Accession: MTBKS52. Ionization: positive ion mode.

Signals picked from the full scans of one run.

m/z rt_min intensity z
1198.220 3.87 2.9e1 -
600.612 3.87 1.9e1 1
592.116 3.88 3.9e1 -
1184.227 3.88 1.2e1 -
618.074 3.89 4.5e1 -
757.200 3.90 1.3e1 -
1230.252 3.91 1.8e1 -
625.159 3.92 3.1e1 -
110.024 3.92 8.2e0 -
545.039 3.92 3.2e1 -
627.171 3.93 4.1e1 -
1277.248 3.93 3.6e1 -
186.963 3.94 1.6e1 -
662.067 3.95 1.5e1 -
111.988 3.96 1.2e1 -
110.019 3.96 9.1e0 -
758.209 3.97 2.6e1 -
201.011 3.97 1.9e1 -
139.973 3.97 8.2e0 -
640.270 3.97 2.4e1 -
102.095 3.97 2.3e1 -
435.975 3.99 5.1e0 -
111.023 4.00 2.7e1 -
597.175 4.00 2.5e1 -
115.966 4.00 9.1e0 -
583.159 4.01 1.0e1 -
100.510 4.01 8.1e0 -
349.142 4.02 1.1e1 -
126.962 4.02 7.1e0 -
112.020 4.03 1.0e1 -
115.971 4.04 1.1e1 -
159.976 4.04 1.1e1 -
130.970 4.05 2.8e1 -
102.100 4.07 1.7e1 -
1070.136 4.08 2.7e1 -
603.129 4.08 1.1e1 -
701.100 4.08 1.5e1 -
293.070 4.09 3.7e1 -
182.988 4.09 1.7e1 -
112.012 4.09 1.3e1 -
729.046 4.09 1.1e1 -
431.260 4.09 5.1e0 -
787.072 4.12 8.1e0 -
463.091 4.12 7.1e0 -
111.024 4.13 2.8e1 -
252.014 4.13 1.1e1 -
159.108 4.14 2.7e1 -
621.080 4.14 5.1e0 -
1067.177 4.14 1.1e1 -
330.559 4.15 3.7e1 -
159.963 4.15 7.1e0 -
499.114 4.15 5.1e0 -
310.045 4.16 2.0e1 -
1151.292 4.16 1.9e1 -
115.965 4.18 1.0e1 -
111.983 4.19 1.5e1 -
201.010 4.20 1.8e1 -
611.181 4.21 3.1e1 -
139.988 4.21 8.3e0 -
130.973 4.22 3.0e1 -
102.094 4.22 2.6e1 -
169.980 4.22 1.4e1 -
186.965 4.23 2.2e1 -
110.018 4.23 1.2e1 -
129.130 4.23 5.1e0 -
100.508 4.24 9.1e0 -
155.007 4.25 2.3e1 -
112.021 4.25 1.7e1 -
143.962 4.25 1.0e1 -
156.974 4.25 6.1e0 -
449.119 4.26 3.7e1 -
529.045 4.27 4.1e1 -
1211.313 4.28 3.9e1 -
1785.491 4.28 3.3e1 -
633.134 4.28 3.0e1 -
646.093 4.28 1.5e1 -
325.052 4.29 1.9e1 -
325.546 4.29 1.0e1 -
602.322 4.30 1.1e1 -
1228.274 4.30 1.0e1 -
623.640 4.30 6.6e0 -
435.232 4.31 1.2e1 -
666.209 4.32 2.1e1 -
139.968 4.33 8.6e0 -
117.968 4.33 7.3e0 -
579.170 4.35 1.7e1 -
100.510 4.36 1.0e1 -
142.963 4.36 7.2e0 -
741.207 4.36 4.6e1 1
110.021 4.36 1.2e1 -
143.967 4.36 9.1e0 -
128.960 4.37 2.8e1 -
159.976 4.37 8.1e0 -
147.052 4.38 2.1e1 -
490.303 4.38 4.5e0 -
812.135 4.39 1.5e1 -
664.090 4.40 2.0e1 -
841.127 4.41 2.5e1 -
340.060 4.41 2.4e1 -
1271.300 4.41 2.0e1 -
840.133 4.41 1.8e1 -
991.675 4.41 9.6e0 -
651.629 4.42 2.4e1 -
657.171 4.42 2.4e1 -
990.689 4.42 1.7e1 -
676.093 4.42 1.2e1 -
341.057 4.43 1.1e1 -
559.052 4.44 3.0e1 -
219.109 4.44 2.9e1 -
577.151 4.44 1.9e1 -
785.208 4.44 1.9e1 -
235.184 4.46 1.8e1 -
169.980 4.46 7.8e0 -
102.017 4.47 6.1e0 -
155.049 4.47 7.6e0 -
128.955 4.48 3.5e1 -
611.159 4.48 2.1e1 -
110.023 4.48 1.8e1 -
209.084 4.48 1.2e1 -
102.095 4.49 2.1e1 -
201.011 4.49 1.8e1 -
185.993 4.49 1.8e1 -
483.259 4.50 3.9e1 -
249.117 4.50 9.1e0 -
802.233 4.51 2.6e1 -
339.085 4.51 1.2e1 -
536.243 4.52 1.8e1 -
201.017 4.52 2.6e1 -
701.146 4.53 1.1e1 -
114.978 4.53 8.1e0 -
186.960 4.54 2.6e1 -
358.313 4.54 8.1e0 -
156.973 4.55 7.1e0 -
130.971 4.56 3.3e1 -
139.984 4.56 1.2e1 -
637.171 4.57 1.3e1 -
788.225 4.58 2.0e1 -
115.970 4.58 1.4e1 -
100.511 4.59 1.2e1 -
611.148 4.59 1.2e1 -
159.969 4.59 1.1e1 -
186.959 4.60 2.4e1 -
112.018 4.61 1.6e1 -
107.072 4.62 1.2e1 -
481.238 4.62 1.0e1 -
128.956 4.63 3.6e1 -
163.139 4.63 3.4e1 -
145.941 4.63 9.3e0 -
363.150 4.63 2.5e1 -
114.970 4.63 9.3e0 -
142.963 4.64 9.2e0 -
137.064 4.65 4.1e1 -
543.190 4.65 2.8e1 -
369.119 4.65 2.0e1 -
611.171 4.65 1.2e1 -
193.097 4.65 1.0e1 -
155.007 4.66 3.2e1 -
577.157 4.66 2.8e1 1
626.182 4.66 1.7e1 -
593.151 4.67 3.4e1 -
375.012 4.67 2.4e1 -
610.208 4.68 1.5e1 -
111.989 4.68 1.3e1 -
596.175 4.69 2.7e1 -
547.170 4.69 9.4e0 -
111.523 4.70 6.1e0 -
495.118 4.70 6.1e0 -
433.140 4.72 8.1e0 -
287.059 4.73 1.5e1 -
683.177 4.73 6.1e0 -
201.018 4.74 2.3e1 -
110.022 4.74 1.9e1 -
100.511 4.74 1.1e1 -
625.178 4.75 2.9e1 -
112.020 4.75 1.9e1 -
145.935 4.75 6.1e0 -
655.195 4.76 3.7e1 -
186.964 4.76 3.3e1 -
565.167 4.77 1.1e1 -
111.987 4.78 1.5e1 -
115.971 4.78 1.3e1 -
159.968 4.78 5.1e0 -
112.961 4.79 5.1e0 -
110.024 4.79 1.4e1 -
156.965 4.80 6.1e0 -
111.520 4.81 6.1e0 -
595.178 4.82 3.6e1 -
625.191 4.83 2.6e1 -
201.013 4.83 1.9e1 -
100.515 4.83 1.1e1 -
854.157 4.84 4.1e1 -
679.104 4.84 2.3e1 -
102.096 4.84 2.3e1 -
797.153 4.85 1.9e1 -
764.193 4.85 1.4e1 -
624.291 4.85 1.2e1 -
838.148 4.85 5.1e0 -
678.090 4.85 2.6e1 -
127.046 4.85 6.1e0 -
1594.368 4.86 3.7e1 -
